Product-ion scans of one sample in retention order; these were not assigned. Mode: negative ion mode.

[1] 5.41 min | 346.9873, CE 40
peak_mz:
202.0788,203.0872,201.0722,154.0126,346.9883,71.0140
relative abundance:
100.00,85.99,35.60,31.18,28.71,9.75

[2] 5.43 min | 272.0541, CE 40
peak_mz:
202.0788,203.0865,78.9591,201.0715,171.0065,116.9289
relative abundance:
100.00,89.11,39.23,38.09,22.80,7.59

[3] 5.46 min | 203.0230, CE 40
peak_mz:
59.0139,201.0712,61.9884,203.0226
relative abundance:
100.00,34.67,34.50,11.44

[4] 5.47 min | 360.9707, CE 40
peak_mz:
202.0788,203.0874,78.9591,201.0713,360.9683,96.9698,198.9181
relative abundance:
100.00,84.08,36.13,33.84,15.27,13.89,9.77

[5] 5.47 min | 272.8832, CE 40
peak_mz:
202.0788,203.0872,116.9288,201.0722,272.8839,78.9591,203.0507
relative abundance:
100.00,78.86,74.56,38.38,18.30,6.33,4.08

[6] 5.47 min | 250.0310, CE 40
peak_mz:
203.0871,202.0788,201.0720,168.0277,100.0407
relative abundance:
100.00,99.12,37.28,32.35,5.82

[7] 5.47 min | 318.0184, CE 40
peak_mz:
203.0873,202.0788,201.0714,154.0125,236.0157
relative abundance:
100.00,97.36,42.60,42.31,17.60

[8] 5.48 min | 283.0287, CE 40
peak_mz:
202.0788,203.0868,201.0714,59.0140,201.0256,78.9592,200.9555
relative abundance:
100.00,82.32,33.76,25.12,20.06,15.59,9.85

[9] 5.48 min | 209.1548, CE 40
peak_mz:
202.0788,203.0869,201.0716,121.0303,209.1548
relative abundance:
100.00,72.75,36.08,13.09,10.55

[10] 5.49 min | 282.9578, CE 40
peak_mz:
202.0788,203.0872,201.0715,59.0139,201.0253,78.9592,200.9541
relative abundance:
100.00,81.25,45.36,40.65,29.20,23.56,18.20

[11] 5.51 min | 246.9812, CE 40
peak_mz:
202.0788,203.0870,201.0716,59.0140,141.0169
relative abundance:
100.00,79.88,39.92,28.17,9.21

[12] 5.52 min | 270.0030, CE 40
peak_mz:
202.0788,203.0873,201.0720,165.9926,223.9988,202.1030
relative abundance:
100.00,74.76,36.84,6.10,5.51,5.37

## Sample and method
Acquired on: Thermo Orbitrap Exploris 120
Sample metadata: run type: pooled QC; material: Tumor cells; chromatography: HILIC; Atlantis Premier BEH Z-HILIC Column (2.1 × 100 mm, 1.7 μm)
Data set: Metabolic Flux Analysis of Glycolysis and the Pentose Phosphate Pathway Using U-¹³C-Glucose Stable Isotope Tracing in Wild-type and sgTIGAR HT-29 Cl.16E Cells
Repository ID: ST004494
